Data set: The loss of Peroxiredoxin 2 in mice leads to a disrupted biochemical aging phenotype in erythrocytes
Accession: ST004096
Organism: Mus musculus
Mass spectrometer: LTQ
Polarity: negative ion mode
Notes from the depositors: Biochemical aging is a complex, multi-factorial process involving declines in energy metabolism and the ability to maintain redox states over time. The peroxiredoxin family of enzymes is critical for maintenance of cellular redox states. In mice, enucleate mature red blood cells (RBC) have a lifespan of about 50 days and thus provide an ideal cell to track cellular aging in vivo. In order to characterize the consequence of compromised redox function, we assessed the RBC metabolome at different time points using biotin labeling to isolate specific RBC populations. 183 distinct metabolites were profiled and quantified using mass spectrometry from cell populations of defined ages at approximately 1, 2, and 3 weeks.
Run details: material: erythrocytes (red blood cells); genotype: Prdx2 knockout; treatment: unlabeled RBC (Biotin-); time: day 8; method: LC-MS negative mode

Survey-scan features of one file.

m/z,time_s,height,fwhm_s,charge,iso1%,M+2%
592.6,230,1.1e3,4,-,-,-
612.4,230,1.0e3,2,-,-,-
523.2,230,1.0e3,6,-,-,-
524.3,230,1.8e3,11,-,-,-
510.4,230,1.4e3,2,-,-,-
310.9,230,1.3e3,5,-,-,-
601.3,230,1.2e3,2,-,-,-
374.7,230,1.1e3,3,-,-,-
564.1,230,1.0e3,4,-,-,-
356.1,231,1.3e3,5,-,-,-
456.7,231,1.3e3,7,-,-,-
299.3,231,1.3e3,6,-,-,-
421.8,231,1.1e3,5,-,-,-
325.3,231,1.0e3,4,-,-,-
268.0,231,1.0e3,2,-,-,-
402.6,231,1.3e3,4,-,-,-
442.7,231,1.2e3,6,-,-,-
476.0,231,1.0e3,3,-,-,-
602.0,231,1.0e3,3,-,-,-
471.5,231,1.0e3,5,-,-,-
228.2,232,3.8e3,11,-,-,-
313.2,232,2.7e3,2,-,-,-
316.5,232,2.0e3,4,-,-,-
314.4,232,1.4e3,4,-,-,-
272.8,232,1.3e3,6,-,-,-
520.5,232,1.2e3,4,-,-,-
431.7,232,1.1e3,2,-,-,-
406.7,232,1.1e3,4,-,-,-
374.4,232,1.0e3,2,-,-,-
329.5,233,1.6e3,7,-,-,-
224.2,233,1.3e3,6,-,-,-
429.8,233,1.1e3,2,-,-,-
370.0,233,1.1e3,3,-,-,-
411.2,233,1.1e3,7,-,-,-
384.3,233,1.5e3,3,-,-,-
376.8,233,1.4e3,6,-,-,-
395.9,233,1.3e3,4,-,-,-
326.4,233,1.3e3,13,-,-,-
548.1,233,1.2e3,2,-,-,-
495.2,233,1.1e3,3,-,-,-
425.6,233,1.1e3,7,-,-,-
601.9,234,1.2e3,2,-,-,-
502.7,234,1.1e3,2,-,-,-
343.6,234,1.1e3,7,-,-,-
350.2,234,1.5e3,6,-,-,-
460.8,234,1.3e3,8,-,-,-
298.5,234,1.3e3,6,-,-,-
326.8,234,1.2e3,4,-,-,-
516.5,234,1.2e3,4,-,-,-
268.3,234,1.1e3,4,-,-,-
328.2,235,1.4e3,4,-,-,-
501.7,235,1.4e3,3,-,-,-
309.1,235,1.3e3,7,-,-,-
392.5,235,1.3e3,8,-,-,-
476.3,235,1.2e3,4,-,-,-
352.0,235,1.1e3,5,-,-,-
472.1,235,1.0e3,6,-,-,-
417.1,235,1.9e3,4,-,-,-
407.9,235,1.2e3,8,-,-,-
455.9,235,1.2e3,3,-,-,-
385.7,235,1.2e3,2,-,-,-
398.6,235,1.0e3,10,-,-,-
434.5,236,1.8e3,5,-,-,-
424.6,236,1.4e3,8,-,-,-
495.6,236,1.1e3,3,-,-,-
312.5,236,3.6e3,26,-,-,-
250.2,236,1.7e3,5,-,-,-
603.3,236,1.5e3,1,-,-,-
468.6,236,1.2e3,5,-,-,-
479.3,236,1.1e3,7,-,-,-
429.4,237,1.0e3,5,-,-,-
120.2,237,2.4e3,16,-,-,-
462.6,237,1.7e3,2,-,-,-
500.6,237,1.2e3,6,-,-,-
411.6,237,1.1e3,2,-,-,-
536.2,237,1.1e3,4,-,-,-
150.1,238,1.3e4,3,-,-,-
202.2,238,3.4e3,2,-,-,-
414.6,238,2.2e3,4,-,-,-
244.1,238,1.9e3,10,-,-,-
480.6,238,1.4e3,10,-,-,-
559.6,238,1.0e3,3,-,-,-
374.7,238,1.0e3,5,-,-,-
436.9,238,1.8e3,4,-,-,-
252.7,238,1.3e3,4,-,-,-
272.8,239,1.6e3,5,-,-,-
432.6,239,1.5e3,4,-,-,-
524.2,239,1.5e3,7,-,-,-
395.5,239,1.1e3,8,-,-,-
549.5,239,1.1e3,2,-,-,-
687.6,239,1.0e3,3,-,-,-
242.2,239,1.1e4,2,-,-,-
428.1,239,1.3e3,5,-,-,-
479.9,239,1.3e3,2,-,-,-
482.2,239,1.1e3,4,-,-,-
258.2,239,1.1e3,5,-,-,-
625.4,239,1.0e3,5,-,-,-
298.3,239,1.8e3,3,-,-,-
454.3,239,1.5e3,1,-,-,-
303.4,239,1.4e3,3,-,-,-
484.5,239,1.2e3,9,-,-,-
412.1,239,1.1e3,8,-,-,-
226.2,240,1.7e3,14,-,-,-
478.9,240,1.4e3,4,-,-,-
376.5,240,1.3e3,6,-,-,-
348.5,240,1.2e3,7,-,-,-
681.9,240,1.1e3,2,-,-,-
333.6,240,1.8e3,32,-,-,-
384.8,240,1.5e3,3,-,-,-
396.7,240,1.2e3,11,-,-,-
341.3,240,1.2e3,7,-,-,-
615.1,240,1.1e3,2,-,-,-
402.8,240,1.1e3,7,-,-,-
418.3,241,3.2e3,9,-,-,-
477.8,241,2.5e3,9,-,-,-
456.0,241,1.6e3,4,-,-,-
539.7,241,1.2e3,5,-,-,-
374.3,241,1.0e3,2,-,-,-
259.1,241,3.3e3,4,-,-,-
416.8,241,1.7e3,7,-,-,-
344.9,241,1.3e3,11,-,-,-
308.7,241,1.2e3,5,-,-,-
440.5,242,3.1e3,8,-,-,-
438.6,242,1.3e3,3,-,-,-
397.4,242,1.3e3,4,-,-,-
252.1,242,2.3e3,4,-,-,-
284.3,242,1.9e3,8,-,-,-
328.4,242,1.5e3,2,-,-,-
370.7,242,1.4e3,7,-,-,-
313.1,243,1.3e4,2,1,24,-
286.7,243,2.5e3,3,-,-,-
387.7,243,1.3e3,7,-,-,-
429.8,243,1.2e3,3,-,-,-
546.6,243,1.2e3,2,-,-,-
215.2,243,4.2e3,3,-,-,-
518.1,243,3.4e3,2,-,-,-
168.1,243,2.9e3,54,-,-,-
126.2,243,2.5e3,9,-,-,-
237.0,243,2.2e3,4,-,-,-
386.6,243,2.0e3,3,-,-,-
423.4,243,2.0e3,1,-,-,-
589.3,243,1.8e3,1,-,-,-
659.6,243,1.7e3,4,-,-,-
442.8,243,1.5e3,3,-,-,-
556.4,243,1.4e3,2,-,-,-
696.8,243,1.4e3,2,-,-,-
327.1,243,1.3e3,3,-,-,-
258.5,243,1.2e3,6,-,-,-
513.7,243,1.2e3,5,-,-,-
394.6,243,1.2e3,3,-,-,-
410.7,243,1.2e3,3,-,-,-
439.0,243,1.2e3,3,-,-,-
438.0,243,1.2e3,8,-,-,-
494.2,243,1.0e3,3,-,-,-
253.1,243,9.5e3,3,-,-,-
372.7,243,2.9e3,7,-,-,-
502.4,243,2.8e3,3,-,-,-
127.2,243,2.7e3,29,-,-,-
191.1,243,2.7e3,3,-,-,-
267.1,243,2.6e3,3,-,-,-
345.5,243,2.3e3,3,-,-,-
280.5,243,2.2e3,12,-,-,-
425.6,243,1.9e3,2,-,-,-
499.1,243,1.8e3,6,-,-,-
521.3,243,1.8e3,4,-,-,-
192.1,243,1.8e3,5,-,-,-
448.7,243,1.7e3,3,-,-,-
577.9,243,1.6e3,4,-,-,-
287.4,243,1.6e3,2,-,-,-
365.3,243,1.6e3,3,-,-,-
702.2,243,1.4e3,6,-,-,-
537.3,243,1.4e3,3,-,-,-
636.4,243,1.4e3,4,-,-,-
246.5,243,1.4e3,7,-,-,-
878.1,243,1.3e3,3,-,-,-
341.0,243,1.3e3,3,-,-,-
471.5,243,1.2e3,3,-,-,-
652.7,243,1.1e3,3,-,-,-
314.9,244,1.1e4,3,-,-,-
315.9,244,7.3e3,3,-,-,-
617.4,244,4.4e3,3,-,-,-
178.2,244,4.3e3,7,-,-,-
218.0,244,3.4e3,3,-,-,-
400.9,244,3.0e3,2,-,-,-
467.8,244,2.5e3,2,-,-,-
246.1,244,2.1e3,4,-,-,-
460.5,244,2.0e3,4,-,-,-
681.6,244,1.8e3,3,-,-,-
355.3,244,1.8e3,2,-,-,-
576.3,244,1.8e3,3,1,45,-
709.9,244,1.7e3,3,-,-,-
582.2,244,1.7e3,3,-,-,-
563.6,244,1.7e3,2,-,-,-
363.4,244,1.6e3,7,-,-,-
462.5,244,1.5e3,3,-,-,-
432.5,244,1.5e3,2,-,-,-
524.8,244,1.4e3,2,-,-,-
236.2,244,1.3e3,10,-,-,-
296.7,244,1.3e3,3,-,-,-
380.0,244,1.3e3,4,-,-,-
